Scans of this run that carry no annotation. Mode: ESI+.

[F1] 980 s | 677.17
mz & height \\
81.15 & 33 \\
173.54 & 103 \\
184.26 & 142 \\
216.41 & 111 \\
217.41 & 58 \\
218.42 & 35 \\
266.55 & 128 \\
267.55 & 117 \\
268.56 & 72 \\
284.58 & 129 \\
285.58 & 145 \\
286.59 & 96 \\
465.91 & 32 \\
466.92 & 81 \\
482.94 & 245 \\
483.94 & 507 \\
484.94 & 999 \\
485.95 & 145 \\
500.96 & 139 \\
501.97 & 221 \\
502.97 & 550 \\
503.98 & 95 \\
661.15 & 73 \\

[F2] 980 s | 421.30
mz & height \\
68.62 & 45 \\
81.03 & 778 \\
87.98 & 41 \\
89.15 & 88 \\
90.34 & 43 \\
91.07 & 999 \\
95.74 & 45 \\
104.25 & 50 \\
108.07 & 52 \\
122.81 & 47 \\
133.22 & 68 \\
134.56 & 42 \\
152.13 & 40 \\
153.71 & 44 \\
159.12 & 416 \\
166.17 & 41 \\
169.96 & 44 \\
173.54 & 184 \\
182.94 & 50 \\
185.24 & 48 \\
199.74 & 59 \\
205.33 & 49 \\
217.14 & 920 \\
227.18 & 749 \\
239.38 & 87 \\

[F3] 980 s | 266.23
mz & height \\
63.04 & 539 \\
63.07 & 33 \\
86.08 & 60 \\
91.07 & 198 \\
100.21 & 84 \\
130.12 & 999 \\
170.57 & 30 \\
173.54 & 103 \\
198.17 & 33 \\
210.39 & 135 \\
225.42 & 482 \\
266.51 & 72 \\

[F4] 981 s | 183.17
mz & height \\
57.00 & 44 \\
59.99 & 289 \\
73.01 & 30 \\
101.06 & 280 \\
114.08 & 206 \\
119.09 & 999 \\
129.09 & 41 \\
132.11 & 46 \\
142.10 & 34 \\
142.12 & 799 \\
155.14 & 61 \\

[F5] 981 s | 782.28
mz & height \\
86.92 & 12 \\
86.92 & 19 \\
87.03 & 14 \\
101.20 & 10 \\
103.12 & 9 \\
115.96 & 11 \\
117.21 & 27 \\
121.95 & 12 \\
125.22 & 13 \\
151.23 & 10 \\
162.40 & 11 \\
162.74 & 13 \\
167.55 & 12 \\
173.05 & 12 \\
173.54 & 122 \\
173.55 & 83 \\
175.31 & 27 \\
185.24 & 15 \\
219.35 & 14 \\
225.33 & 20 \\
227.18 & 30 \\
229.96 & 14 \\
262.19 & 14 \\
294.87 & 16 \\
313.58 & 23 \\
423.99 & 15 \\
525.79 & 70 \\
526.79 & 26 \\
579.96 & 173 \\
580.97 & 82 \\
653.81 & 15 \\
782.28 & 999 \\

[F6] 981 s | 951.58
mz & height \\
95.18 & 42 \\
122.75 & 48 \\
140.06 & 44 \\
146.84 & 39 \\
150.53 & 40 \\
150.73 & 32 \\
173.50 & 40 \\
173.52 & 51 \\
173.54 & 201 \\
173.55 & 198 \\
173.56 & 53 \\
173.57 & 45 \\
173.59 & 48 \\
175.60 & 44 \\
183.32 & 69 \\
184.32 & 42 \\
198.00 & 41 \\
313.58 & 999 \\
337.61 & 309 \\
400.87 & 43 \\
536.87 & 49 \\
568.28 & 57 \\
576.07 & 298 \\
591.10 & 48 \\
592.09 & 96 \\
593.09 & 246 \\
594.09 & 180 \\
613.87 & 68 \\
696.63 & 62 \\
749.24 & 353 \\

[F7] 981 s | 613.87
mz & height \\
78.27 & 12 \\
82.26 & 14 \\
87.13 & 20 \\
89.15 & 198 \\
93.06 & 13 \\
117.26 & 14 \\
127.46 & 13 \\
127.90 & 14 \\
133.22 & 176 \\
142.33 & 12 \\
153.55 & 15 \\
153.91 & 13 \\
173.55 & 189 \\
177.29 & 43 \\
193.09 & 13 \\
221.36 & 23 \\
243.42 & 13 \\
249.79 & 13 \\
267.62 & 12 \\
271.25 & 27 \\
357.42 & 36 \\
370.48 & 17 \\
371.60 & 15 \\
414.66 & 14 \\
415.67 & 216 \\
462.71 & 14 \\
613.87 & 999 \\
614.05 & 25 \\
614.17 & 13 \\

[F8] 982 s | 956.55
mz & height \\
105.56 & 27 \\
106.39 & 50 \\
106.40 & 69 \\
108.48 & 29 \\
110.18 & 33 \\
121.05 & 33 \\
124.73 & 36 \\
151.43 & 39 \\
173.53 & 53 \\
173.54 & 84 \\
173.55 & 398 \\
177.03 & 40 \\
181.80 & 41 \\
250.61 & 49 \\
258.30 & 42 \\
497.80 & 66 \\
660.02 & 300 \\
661.02 & 215 \\
700.05 & 59 \\
701.06 & 60 \\
721.18 & 221 \\
956.55 & 999 \\

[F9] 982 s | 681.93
mz & height \\
146.85 & 44 \\
173.54 & 42 \\
440.64 & 31 \\
479.43 & 30 \\
495.76 & 41 \\
496.76 & 78 \\
506.96 & 280 \\
552.88 & 58 \\
609.00 & 58 \\
613.87 & 999 \\
614.88 & 314 \\
646.11 & 301 \\
647.11 & 81 \\
665.12 & 110 \\
681.93 & 45 \\
682.13 & 292 \\

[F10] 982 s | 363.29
mz & height \\
89.15 & 64 \\
91.07 & 999 \\
133.22 & 37 \\
159.12 & 488 \\
173.54 & 121 \\
195.32 & 44 \\
227.18 & 215 \\

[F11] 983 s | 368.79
mz & height \\
173.55 & 15 \\
324.65 & 230 \\
368.79 & 999 \\

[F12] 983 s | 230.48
mz & height \\
58.12 & 999 \\
59.13 & 359 \\
59.13 & 94 \\
60.00 & 103 \\
60.21 & 90 \\
62.12 & 132 \\
64.44 & 89 \\
68.02 & 99 \\
73.33 & 101 \\
79.46 & 112 \\
96.60 & 111 \\
103.91 & 103 \\
106.07 & 141 \\
123.09 & 133 \\
124.10 & 412 \\
142.28 & 103 \\
147.13 & 211 \\
153.67 & 109 \\
164.94 & 113 \\
168.13 & 178 \\
173.54 & 444 \\
173.55 & 102 \\
193.00 & 94 \\
214.81 & 92 \\
216.72 & 94 \\

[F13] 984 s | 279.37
mz & height \\
59.28 & 96 \\
66.54 & 78 \\
85.58 & 95 \\
109.66 & 81 \\
110.33 & 87 \\
136.40 & 79 \\
146.84 & 77 \\
146.85 & 109 \\
158.55 & 86 \\
158.94 & 95 \\
173.54 & 156 \\
176.41 & 96 \\
182.80 & 81 \\
184.06 & 79 \\
194.40 & 78 \\
201.25 & 137 \\
202.25 & 204 \\
207.58 & 79 \\
219.27 & 425 \\
220.28 & 999 \\

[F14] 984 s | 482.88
mz & height \\
81.15 & 66 \\
85.19 & 72 \\
89.15 & 942 \\
90.15 & 160 \\
91.07 & 172 \\
98.05 & 45 \\
101.16 & 138 \\
130.22 & 110 \\
133.22 & 634 \\
134.22 & 168 \\
140.02 & 48 \\
159.12 & 61 \\
173.55 & 215 \\
177.29 & 182 \\
178.29 & 64 \\
195.32 & 65 \\
227.18 & 60 \\
234.95 & 46 \\
257.04 & 52 \\
283.46 & 999 \\
284.46 & 695 \\
285.46 & 81 \\
307.20 & 82 \\
315.66 & 45 \\
327.53 & 110 \\
466.84 & 100 \\
466.92 & 66 \\
467.82 & 126 \\

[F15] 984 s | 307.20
mz & height \\
63.04 & 369 \\
86.08 & 61 \\
91.07 & 572 \\
130.12 & 999 \\
159.12 & 54 \\
173.54 & 84 \\
173.55 & 44 \\
198.17 & 77 \\
239.14 & 42 \\

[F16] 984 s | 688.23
mz & height \\
84.13 & 207 \\
89.15 & 307 \\
96.14 & 233 \\
126.18 & 406 \\
133.22 & 284 \\
144.21 & 999 \\
149.83 & 38 \\
173.54 & 405 \\
177.29 & 70 \\
254.50 & 71 \\
284.58 & 108 \\
313.58 & 77 \\
320.58 & 146 \\
332.59 & 80 \\
338.60 & 391 \\
350.62 & 405 \\
351.62 & 107 \\
367.66 & 43 \\
380.66 & 166 \\
381.66 & 55 \\
398.69 & 338 \\
399.69 & 100 \\
407.17 & 38 \\
425.18 & 38 \\
427.73 & 39 \\
494.98 & 246 \\
503.81 & 253 \\
513.01 & 216 \\
652.18 & 50 \\
670.21 & 894 \\
671.21 & 455 \\

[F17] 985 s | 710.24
mz & height \\
106.62 & 21 \\
119.33 & 20 \\
166.56 & 21 \\
173.54 & 256 \\
187.20 & 22 \\
200.20 & 21 \\
211.59 & 21 \\
227.18 & 28 \\
270.00 & 25 \\
275.54 & 21 \\
276.56 & 22 \\
438.72 & 52 \\
439.72 & 30 \\
497.81 & 39 \\
535.02 & 42 \\
675.89 & 21 \\
710.24 & 999 \\

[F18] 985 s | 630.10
mz & height \\
89.15 & 108 \\
100.34 & 19 \\
125.80 & 16 \\
129.13 & 19 \\
133.22 & 117 \\
146.85 & 24 \\
160.51 & 18 \\
169.15 & 21 \\
173.55 & 31 \\
177.29 & 25 \\
193.29 & 18 \\
204.13 & 17 \\
221.81 & 15 \\
222.22 & 16 \\
279.27 & 20 \\
323.79 & 18 \\
415.66 & 75 \\
416.67 & 57 \\
435.74 & 23 \\
581.86 & 19 \\
589.14 & 225 \\
590.14 & 83 \\
620.04 & 19 \\
630.00 & 32 \\
630.10 & 999 \\
630.18 & 28 \\

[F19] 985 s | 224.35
mz & height \\
57.00 & 81 \\
58.12 & 81 \\
59.12 & 79 \\
60.14 & 44 \\
73.01 & 85 \\
79.13 & 111 \\
91.14 & 45 \\
93.16 & 369 \\
114.08 & 999 \\
121.18 & 144 \\
132.11 & 289 \\
133.09 & 59 \\
138.10 & 56 \\
139.13 & 47 \\
142.10 & 278 \\
151.15 & 31 \\
155.14 & 919 \\
156.13 & 271 \\
157.14 & 40 \\
160.13 & 268 \\
165.22 & 240 \\
166.29 & 109 \\
173.54 & 151 \\
178.13 & 152 \\
179.17 & 381 \\
180.18 & 60 \\
183.17 & 761 \\
201.17 & 326 \\
224.21 & 45 \\
224.35 & 585 \\
224.40 & 39 \\
224.42 & 36 \\

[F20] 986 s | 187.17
mz & height \\
52.21 & 42 \\
53.83 & 44 \\
54.73 & 42 \\
62.99 & 244 \\
63.99 & 75 \\
71.44 & 41 \\
78.02 & 76 \\
83.17 & 139 \\
84.92 & 44 \\
88.11 & 520 \\
96.15 & 45 \\
101.06 & 111 \\
102.16 & 41 \\
109.70 & 56 \\
119.09 & 463 \\
120.09 & 472 \\
122.09 & 240 \\
123.09 & 150 \\
123.09 & 80 \\
142.12 & 998 \\
143.13 & 999 \\
145.13 & 508 \\
146.12 & 387 \\
146.13 & 163 \\
147.13 & 57 \\
161.16 & 60 \\
164.13 & 69 \\
173.54 & 352 \\
183.19 & 90 \\
184.20 & 115 \\
187.17 & 151 \\
187.28 & 60 \\
187.31 & 279 \\
187.33 & 48 \\

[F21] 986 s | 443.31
mz & height \\
91.07 & 999 \\
93.59 & 32 \\
101.57 & 36 \\
130.12 & 52 \\
159.12 & 449 \\
173.54 & 185 \\
173.56 & 35 \\
217.11 & 50 \\
227.18 & 251 \\
239.14 & 277 \\
261.15 & 204 \\
266.23 & 60 \\
279.18 & 46 \\
302.43 & 31 \\
307.20 & 300 \\
311.56 & 39 \\
371.49 & 37 \\
428.36 & 37 \\

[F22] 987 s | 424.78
mz & height \\
89.15 & 484 \\
130.22 & 46 \\
133.22 & 426 \\
151.25 & 62 \\
173.54 & 38 \\
173.55 & 70 \\
177.29 & 74 \\
195.32 & 135 \\
239.39 & 999 \\
240.39 & 92 \\
357.50 & 44 \\
407.74 & 97 \\
424.62 & 109 \\

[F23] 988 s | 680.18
mz & height \\
81.40 & 20 \\
88.43 & 21 \\
99.05 & 22 \\
103.13 & 24 \\
104.14 & 20 \\
109.21 & 22 \\
157.70 & 19 \\
159.78 & 21 \\
173.54 & 100 \\
173.55 & 169 \\
184.26 & 110 \\
196.09 & 21 \\
216.41 & 24 \\
267.55 & 31 \\
286.59 & 29 \\
367.61 & 58 \\
405.14 & 23 \\
425.92 & 23 \\
483.94 & 110 \\
484.95 & 83 \\
485.95 & 171 \\
486.34 & 23 \\
492.69 & 19 \\
495.76 & 113 \\
501.97 & 65 \\
502.97 & 41 \\
503.98 & 112 \\
540.95 & 20 \\
551.88 & 95 \\
607.99 & 75 \\
664.11 & 115 \\
680.19 & 999 \\

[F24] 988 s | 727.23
mz & height \\
91.07 & 45 \\
91.79 & 23 \\
92.25 & 21 \\
97.34 & 23 \\
126.18 & 22 \\
168.90 & 32 \\
173.54 & 45 \\
173.55 & 231 \\
195.21 & 23 \\
227.18 & 28 \\
243.64 & 27 \\
307.20 & 49 \\
356.30 & 26 \\
445.26 & 29 \\
468.00 & 22 \\
551.03 & 251 \\
552.03 & 142 \\
609.90 & 24 \\
686.12 & 119 \\
687.12 & 56 \\
727.16 & 44 \\
727.23 & 999 \\

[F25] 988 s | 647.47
mz & height \\
81.41 & 102 \\
91.07 & 667 \\
93.75 & 78 \\
95.22 & 76 \\
109.07 & 75 \\
115.57 & 81 \\
132.98 & 101 \\
146.84 & 95 \\
146.84 & 140 \\
146.85 & 119 \\
159.12 & 439 \\
169.01 & 93 \\
173.54 & 167 \\
203.40 & 76 \\
208.69 & 79 \\
226.39 & 120 \\
227.18 & 999 \\
229.54 & 74 \\
239.14 & 242 \\
261.15 & 86 \\
307.20 & 709 \\
332.02 & 95 \\
375.26 & 124 \\
443.31 & 349 \\
457.85 & 93 \\
463.60 & 92 \\
553.06 & 88 \\
591.10 & 87 \\

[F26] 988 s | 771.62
mz & height \\
91.07 & 106 \\
159.12 & 233 \\
173.55 & 103 \\
185.47 & 32 \\
227.18 & 999 \\
228.18 & 49 \\
236.75 & 30 \\
239.92 & 38 \\
263.33 & 42 \\
295.23 & 38 \\
311.18 & 32 \\
314.45 & 46 \\
337.49 & 44 \\
351.55 & 40 \\
363.29 & 281 \\
378.56 & 43 \\
431.34 & 159 \\
499.40 & 76 \\
536.11 & 47 \\
570.16 & 38 \\
596.00 & 69 \\
619.18 & 42 \\

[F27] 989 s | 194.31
mz & height \\
58.12 & 235 \\
107.16 & 128 \\
135.18 & 953 \\
176.25 & 30 \\
194.31 & 999 \\

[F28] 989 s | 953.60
mz & height \\
95.18 & 46 \\
113.01 & 31 \\
120.06 & 40 \\
121.05 & 31 \\
135.85 & 46 \\
139.64 & 42 \\
154.57 & 47 \\
155.73 & 41 \\
173.52 & 53 \\
173.54 & 208 \\
173.55 & 223 \\
173.56 & 40 \\
175.59 & 43 \\
176.00 & 44 \\
247.59 & 40 \\
257.50 & 52 \\
264.59 & 43 \\
313.58 & 999 \\
314.59 & 327 \\
337.61 & 158 \\
338.61 & 117 \\
475.80 & 50 \\
491.03 & 47 \\
504.49 & 48 \\
576.07 & 128 \\
577.08 & 206 \\
613.87 & 99 \\
619.01 & 45 \\
676.55 & 53 \\
721.18 & 49 \\
750.24 & 79 \\

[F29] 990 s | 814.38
mz & height \\
90.48 & 11 \\
90.49 & 20 \\
90.60 & 16 \\
173.54 & 13 \\
267.73 & 5 \\
313.58 & 18 \\
339.59 & 27 \\
497.80 & 148 \\
498.81 & 54 \\
557.88 & 69 \\
558.89 & 31 \\
573.99 & 5 \\
652.16 & 6 \\
814.20 & 6 \\
814.38 & 999 \\

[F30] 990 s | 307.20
mz & height \\
63.04 & 211 \\
86.08 & 30 \\
91.07 & 999 \\
130.12 & 678 \\
173.54 & 251 \\
173.55 & 61 \\
198.17 & 75 \\
217.11 & 42 \\
239.14 & 47 \\
307.46 & 31 \\

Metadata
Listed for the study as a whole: Synechococcus, environmental samples
Instrument: Orbitrap ID-X
Sample: material: algal extract; extract: PPL solid-phase extraction; method: Orbitrap ID-X, positive mode, MS2
Title: DOM Interlab-LCMS 2021 - lab13
MassIVE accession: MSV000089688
